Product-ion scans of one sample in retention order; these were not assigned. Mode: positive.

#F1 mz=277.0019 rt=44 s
strong (>30%): 277.002 275.003 261.977 259.979
medium (5-30%): 262.980 260.983 228.073 196.079 195.071 181.054

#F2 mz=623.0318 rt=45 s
strong (>30%): 623.032 540.005 477.986
medium (5-30%): 558.016 541.008 475.990 457.982 455.982 415.967 413.970 393.963 351.951 331.944 289.931
weak (<5%): 559.022 333.938

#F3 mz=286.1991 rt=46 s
strong (>30%): 286.199 186.102 100.055
medium (5-30%): 268.189 266.142 227.159 198.127 187.107 168.089 142.072 130.069 127.060 105.039 88.054
weak (<5%): 217.083 199.067 188.081 142.052 130.973 113.046 84.926 71.024

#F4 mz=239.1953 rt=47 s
strong (>30%): 239.195 151.098 95.028
medium (5-30%): 191.096 169.111 105.039 81.010
weak (<5%): 205.099 165.112 163.094 152.100 149.075 149.021 148.990 139.099 137.045 126.978 119.054 107.016 99.012 96.027 91.021

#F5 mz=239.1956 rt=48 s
strong (>30%): 239.195 151.099
medium (5-30%): 198.036 169.110 152.047 136.037 119.059 105.039 95.027 81.010 79.020
weak (<5%): 203.043 185.078 170.114 168.985 159.091 152.993 148.988 144.064 137.071 130.001 123.004

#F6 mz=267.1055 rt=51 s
strong (>30%): 267.105 209.059
medium (5-30%): 249.094 193.062 183.163 130.974 105.039 93.036
weak (<5%): 232.027 210.061 152.033 151.016 133.074 133.039 132.901 107.056 107.016 99.013 98.945 95.018 91.022 79.020

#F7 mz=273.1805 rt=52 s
strong (>30%): 273.181 185.086 105.039
medium (5-30%): 259.977 186.089 106.044 103.022
weak (<5%): 169.110 151.098

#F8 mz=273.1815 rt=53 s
strong (>30%): 273.181 105.039
medium (5-30%): 203.096 185.085 151.099 106.042 103.023 95.028

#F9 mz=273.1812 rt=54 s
strong (>30%): 273.182 105.039
medium (5-30%): 203.100 185.085 151.098 106.043 103.022 95.027 79.019
weak (<5%): 173.084

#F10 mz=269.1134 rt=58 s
strong (>30%): 237.082
medium (5-30%): 267.109 238.079 209.082 209.059 195.067 177.052 167.053 120.027
weak (<5%): 231.070 197.107 181.029 157.076 154.954 135.027 123.086 121.073 109.048 100.057 96.010 91.020 65.001

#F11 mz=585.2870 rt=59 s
strong (>30%): 585.287
medium (5-30%): 277.075 275.060
weak (<5%): 583.330 582.820 582.319 558.015 515.206 493.237 488.220 487.212 331.176 279.080 278.082 269.121 123.013

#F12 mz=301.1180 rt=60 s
strong (>30%): 293.042 166.999 156.012 148.986 130.974
medium (5-30%): 259.116 251.025 233.017 227.007 217.019 205.019 203.002 191.002 176.984 172.990 158.973 147.005 134.070 133.075 105.039 81.034 79.020

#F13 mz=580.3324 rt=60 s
strong (>30%): 277.080 273.173 175.090 163.036 145.024
medium (5-30%): 487.210 291.185 255.162 193.100 179.083 161.071 157.078 149.072 147.090 133.071 131.060 127.011 121.072 119.056 93.022 91.020 91.007

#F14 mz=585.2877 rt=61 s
strong (>30%): 585.287
medium (5-30%): 277.075 275.059
weak (<5%): 583.324 582.820 582.323 558.012 515.208 493.235 487.218 351.168 347.176 333.185 331.175 278.077 277.125 276.067 269.122 135.056

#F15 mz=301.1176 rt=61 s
strong (>30%): 293.042 167.000 148.988 130.974
medium (5-30%): 259.114 245.011 235.027 233.014 227.002 217.021 203.003 191.003 176.982 159.090 156.011 147.005 145.077 142.974 134.070 112.963 105.039 81.037

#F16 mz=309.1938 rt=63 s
strong (>30%): 307.168 185.086 109.071 105.039
medium (5-30%): 137.069 106.041 103.022
weak (<5%): 205.069 185.113 164.960 161.037 159.092 147.094 136.036 130.976 127.083 119.055 117.039

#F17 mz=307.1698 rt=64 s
strong (>30%): 307.169 105.039
medium (5-30%): 185.086 109.071 106.043 103.022
weak (<5%): 145.075

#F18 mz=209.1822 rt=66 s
strong (>30%): 209.182 139.097
medium (5-30%): 140.100 84.926 69.008
weak (<5%): 195.041 193.076 151.086 133.075 128.033 126.978 107.056 105.036

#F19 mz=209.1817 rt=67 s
strong (>30%): 209.182 139.095
medium (5-30%): 174.967 140.101 129.044 82.019 69.008
weak (<5%): 184.090 167.011 130.971 110.946 95.016 84.925

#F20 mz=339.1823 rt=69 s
strong (>30%): 261.981 259.980
medium (5-30%): 337.233 337.142 293.975 291.969 262.912 261.096 246.951 226.111 181.056 179.055 158.089 145.075 133.075 133.037 130.975 129.039 115.927 109.034 106.043

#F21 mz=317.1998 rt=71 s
strong (>30%): 315.167 105.038
medium (5-30%): 213.109 201.106 187.090 183.095 177.071 171.091 161.075 157.077 147.091 147.055 143.060 142.051 135.093 133.075 131.058 121.070 119.056 107.055 95.052 91.022

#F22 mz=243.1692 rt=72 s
strong (>30%): 243.169 105.039
medium (5-30%): 173.085 139.097 106.043 103.024 79.020

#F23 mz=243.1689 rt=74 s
strong (>30%): 243.169 105.039
medium (5-30%): 173.084 139.098 106.044 103.023

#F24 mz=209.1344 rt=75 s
strong (>30%): 135.053 109.034
medium (5-30%): 161.072 145.073 131.058 123.052 121.071 119.056 118.048 117.039 115.024 110.038 109.071 107.056 105.040 91.020 84.928 83.015 79.020
weak (<5%): 132.060 129.044 105.002

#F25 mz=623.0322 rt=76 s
strong (>30%): 623.032 540.004 477.986
medium (5-30%): 558.015 541.007 475.989 457.979 455.983 415.966 413.970 393.963 353.948 351.951 331.944
weak (<5%): 395.959 333.939 290.914 289.930

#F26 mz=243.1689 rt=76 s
strong (>30%): 243.169 105.039
medium (5-30%): 195.173 173.085 139.098 106.041 103.023
weak (<5%): 194.169 152.105 148.985 125.031 79.018

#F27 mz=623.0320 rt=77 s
strong (>30%): 623.032 540.004 477.986
medium (5-30%): 558.015 541.006 475.990 455.982 415.967 413.971 393.963 351.950 331.944 289.931
weak (<5%): 457.978 373.956 353.945 329.946 290.916 287.936 269.924

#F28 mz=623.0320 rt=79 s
strong (>30%): 623.031 540.004 477.985
medium (5-30%): 558.015 541.008 475.991 457.978 455.982 415.967 413.970 393.964 351.951 331.943 289.931
weak (<5%): 559.018 329.947

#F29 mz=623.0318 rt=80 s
strong (>30%): 623.032 540.004 477.985
medium (5-30%): 558.015 541.005 475.989 457.976 455.982 415.965 413.969 393.963 351.950 331.943 289.930
weak (<5%): 478.986

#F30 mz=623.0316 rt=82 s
strong (>30%): 623.032 540.004 477.985
medium (5-30%): 558.016 541.007 475.991 457.978 455.982 415.966 413.970 393.964 351.950 331.944
weak (<5%): 478.983 353.947 329.947 311.936 290.914 289.930 287.934

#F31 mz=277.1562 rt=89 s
strong (>30%): 277.156 105.039
medium (5-30%): 173.084 106.043 103.023
weak (<5%): 117.044 79.019

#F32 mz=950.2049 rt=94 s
strong (>30%): 644.011 329.162
medium (5-30%): 645.012 330.166

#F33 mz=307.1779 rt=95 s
strong (>30%): 109.071
medium (5-30%): 137.033 131.058 119.058 110.075 109.036
weak (<5%): 305.156 249.891 192.900 171.091 169.079 161.072 145.074 135.091 133.073 129.042 118.038 117.041 107.055 93.039 91.022 67.016

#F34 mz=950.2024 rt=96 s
strong (>30%): 644.013 330.164 329.162
medium (5-30%): 645.010 331.168 328.213 226.935
weak (<5%): 667.096 326.202

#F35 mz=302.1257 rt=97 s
strong (>30%): 293.040 217.020 191.002 156.011 148.988 130.974
medium (5-30%): 294.046 241.129 233.015 227.002 203.004 193.102 179.086 176.982 172.988 167.001 158.969 147.003 139.086 112.961 107.054 95.054

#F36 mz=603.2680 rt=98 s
strong (>30%): 603.269 349.161
medium (5-30%): 503.175 367.170 351.177 350.167 331.155 311.054 293.042 130.974
weak (<5%): 385.179 369.186 352.181 337.037 257.094 249.061 233.017 227.009 203.003 190.999 172.989 148.988

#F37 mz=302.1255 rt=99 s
strong (>30%): 293.041 167.000 148.987 130.974
medium (5-30%): 251.027 245.017 227.003 217.018 215.002 209.017 205.018 203.001 193.103 191.002 175.003 158.972 156.011 147.091 145.073 107.054 98.945 83.051

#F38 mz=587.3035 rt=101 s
strong (>30%): 587.302
medium (5-30%): 558.022 277.075
weak (<5%): 455.990 424.482 351.027 345.059 335.207 333.193 309.120 275.064 237.045 227.071

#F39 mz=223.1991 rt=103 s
strong (>30%): 223.199 153.114
medium (5-30%): 154.117 83.027
weak (<5%): 105.040

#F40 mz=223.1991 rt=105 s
strong (>30%): 223.199 153.114
medium (5-30%): 154.116 83.026

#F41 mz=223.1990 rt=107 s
strong (>30%): 223.199 153.114
medium (5-30%): 154.117 83.026
weak (<5%): 158.945

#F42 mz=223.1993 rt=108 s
strong (>30%): 223.199 153.114
medium (5-30%): 154.117 83.026
weak (<5%): 96.034 84.926

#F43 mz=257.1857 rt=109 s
strong (>30%): 257.186 105.039
medium (5-30%): 187.102 153.113
weak (<5%): 188.109 106.044 103.023 83.025

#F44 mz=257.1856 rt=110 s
strong (>30%): 257.185 105.039
medium (5-30%): 187.102 153.114 106.042 103.024 83.026
weak (<5%): 79.020

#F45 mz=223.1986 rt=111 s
strong (>30%): 223.198 153.114
medium (5-30%): 105.037 83.024
weak (<5%): 176.955 164.051 161.087 154.115 135.071 135.054 134.915 130.974 109.034

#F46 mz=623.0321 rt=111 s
strong (>30%): 623.032 540.004 477.985
medium (5-30%): 558.014 541.006 475.989 457.980 455.983 415.966 413.970 393.963 351.951 331.944 289.931
weak (<5%): 353.946 333.938 290.915

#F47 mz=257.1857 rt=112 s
strong (>30%): 257.186 105.039
medium (5-30%): 187.102 153.113 106.042 103.023
weak (<5%): 188.106 83.026

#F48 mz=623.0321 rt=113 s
strong (>30%): 623.032 540.004 477.985
medium (5-30%): 558.015 541.007 475.990 457.978 455.983 415.966 413.970 393.962 351.950 331.942 289.930
weak (<5%): 559.017 373.955 353.946 329.948 291.925 290.915 269.923

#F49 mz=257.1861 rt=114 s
strong (>30%): 257.186 105.039
medium (5-30%): 187.101 153.114
weak (<5%): 188.106 106.042 103.023 83.026

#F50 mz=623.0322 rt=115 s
strong (>30%): 623.031 540.004
medium (5-30%): 558.015 541.006 477.985 475.989 455.983 415.965 413.970 393.963 351.952 331.943
weak (<5%): 457.979 395.961 353.947 289.930

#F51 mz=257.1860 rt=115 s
strong (>30%): 257.185 105.039
medium (5-30%): 187.102 153.114 106.042 103.023
weak (<5%): 158.905 83.027 79.018

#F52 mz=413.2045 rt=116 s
strong (>30%): 413.205
medium (5-30%): 381.181 365.155 267.075
weak (<5%): 383.192 382.173 369.175 351.164 349.144 347.135 337.156 279.081 270.065 257.114 249.062 241.064 215.043 210.028 209.032 172.064 136.035 105.039

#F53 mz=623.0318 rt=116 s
strong (>30%): 623.032 540.004 477.986
medium (5-30%): 558.016 541.007 475.989 455.982 415.966 413.971 393.963 353.945 351.952 331.943 289.931
weak (<5%): 478.980 457.978 395.961 373.955 290.915 269.922

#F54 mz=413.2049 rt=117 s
strong (>30%): 413.205
medium (5-30%): 381.177 365.156 337.155 271.084 267.082 249.058 237.067 136.036
weak (<5%): 367.151 347.139 329.137 299.133 260.060 217.060 177.067

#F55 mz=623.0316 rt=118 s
strong (>30%): 623.031 540.004 477.986
medium (5-30%): 558.015 541.007 475.990 455.983 415.966 413.970 393.963 351.950 331.944 289.930
weak (<5%): 559.017 478.982 457.979 395.958 333.940 287.935 269.923

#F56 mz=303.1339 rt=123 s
strong (>30%): 293.041 191.003 156.012 148.987 130.974
medium (5-30%): 269.095 251.029 233.017 227.006 221.018 217.019 203.005 176.984 172.989 167.000 161.073 158.973 147.004 131.058 112.961 95.053 83.052

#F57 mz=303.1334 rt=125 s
strong (>30%): 293.042 156.012 148.987 130.974
medium (5-30%): 253.085 245.017 233.020 227.003 217.020 209.012 203.004 200.986 192.003 191.001 185.008 176.988 166.999 158.972 152.958 140.960 121.072 112.961

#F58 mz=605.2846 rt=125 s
strong (>30%): 605.284
medium (5-30%): 371.198 369.187 353.190 351.180 311.053 293.042
weak (<5%): 445.813 443.745 372.205 333.162 289.127 149.989 148.985 136.037 130.972

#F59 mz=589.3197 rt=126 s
strong (>30%): 589.318
medium (5-30%): 277.076 275.060
weak (<5%): 587.284 586.046 558.011 520.934 489.228 475.990 352.062 313.096 309.102 278.079 276.063 229.050 214.900 209.033 194.913

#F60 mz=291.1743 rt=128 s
strong (>30%): 291.173 105.039
medium (5-30%): 187.100 145.075 106.042 103.023
weak (<5%): 133.074 79.019

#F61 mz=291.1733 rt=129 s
strong (>30%): 291.172 105.039
medium (5-30%): 187.102 106.043 103.023
weak (<5%): 79.019

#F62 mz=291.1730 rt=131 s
strong (>30%): 291.172 105.039
medium (5-30%): 187.101 106.042
weak (<5%): 103.023

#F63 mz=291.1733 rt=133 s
strong (>30%): 291.172 105.039
medium (5-30%): 233.136 187.102 106.042 103.023
weak (<5%): 191.121 173.071 169.078 143.060 107.017 79.018

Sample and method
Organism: Rivulariaceae (cyanobacteria)
Acquired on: maXis
Extract: crude extract
Method: C18 reversed phase LC-MS/MS, maXis Q-TOF, ESI
Study: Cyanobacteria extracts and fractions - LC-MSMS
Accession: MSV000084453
